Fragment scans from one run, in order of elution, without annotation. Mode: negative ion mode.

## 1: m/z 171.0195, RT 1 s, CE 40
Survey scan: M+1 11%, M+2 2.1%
69.890 (2), 92.994 (3), 102.998 (1), 104.994 (4), 115.919 (2), 120.989 (1), 127.075 (1), 142.991 (2), 151.000 (1), 171.019 (100)

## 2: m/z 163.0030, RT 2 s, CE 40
68.946 (42), 68.950 (35), 91.017 (40), 92.994 (97), 116.919 (77), 116.927 (37), 118.991 (100), 119.012 (26), 142.991 (62), 163.002 (94)

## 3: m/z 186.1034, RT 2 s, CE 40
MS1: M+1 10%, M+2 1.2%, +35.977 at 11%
69.960 (2), 99.924 (8), 115.919 (6), 131.857 (2), 145.076 (4), 158.892 (3), 162.834 (3), 170.072 (12), 186.103 (100)

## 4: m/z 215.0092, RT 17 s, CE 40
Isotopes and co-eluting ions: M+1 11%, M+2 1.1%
144.008 (13), 171.019 (2), 172.003 (1), 215.010 (100)

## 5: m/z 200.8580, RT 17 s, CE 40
99.924 (100), 200.858 (65)

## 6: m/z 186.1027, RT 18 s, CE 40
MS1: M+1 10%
99.925 (11), 100.924 (3), 115.919 (9), 129.857 (2), 142.897 (2), 145.076 (6), 158.892 (5), 170.072 (16), 186.103 (100)

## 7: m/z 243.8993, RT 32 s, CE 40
61.987 (100), 197.906 (20), 243.900 (27)

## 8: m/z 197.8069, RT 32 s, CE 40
160.841 (38), 162.838 (100), 197.807 (52)

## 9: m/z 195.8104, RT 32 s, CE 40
160.841 (100), 195.810 (40)

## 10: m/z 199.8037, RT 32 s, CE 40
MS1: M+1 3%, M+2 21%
162.838 (100), 164.835 (93), 199.804 (81)

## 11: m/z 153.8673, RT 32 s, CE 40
118.898 (1), 153.868 (100)

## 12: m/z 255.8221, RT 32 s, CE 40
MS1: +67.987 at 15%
69.972 (5), 219.845 (100), 219.867 (5), 255.823 (6)

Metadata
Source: Mus musculus
Acquired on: Thermo Q Exactive Plus Orbitrap
This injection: material: heart; treatment: transverse aortic constriction; method: negative ion mode, reversed phase C18; genotype: Fgf21 floxed control (wild type); time: 2 weeks post-surgery; sample source: Heart
Study: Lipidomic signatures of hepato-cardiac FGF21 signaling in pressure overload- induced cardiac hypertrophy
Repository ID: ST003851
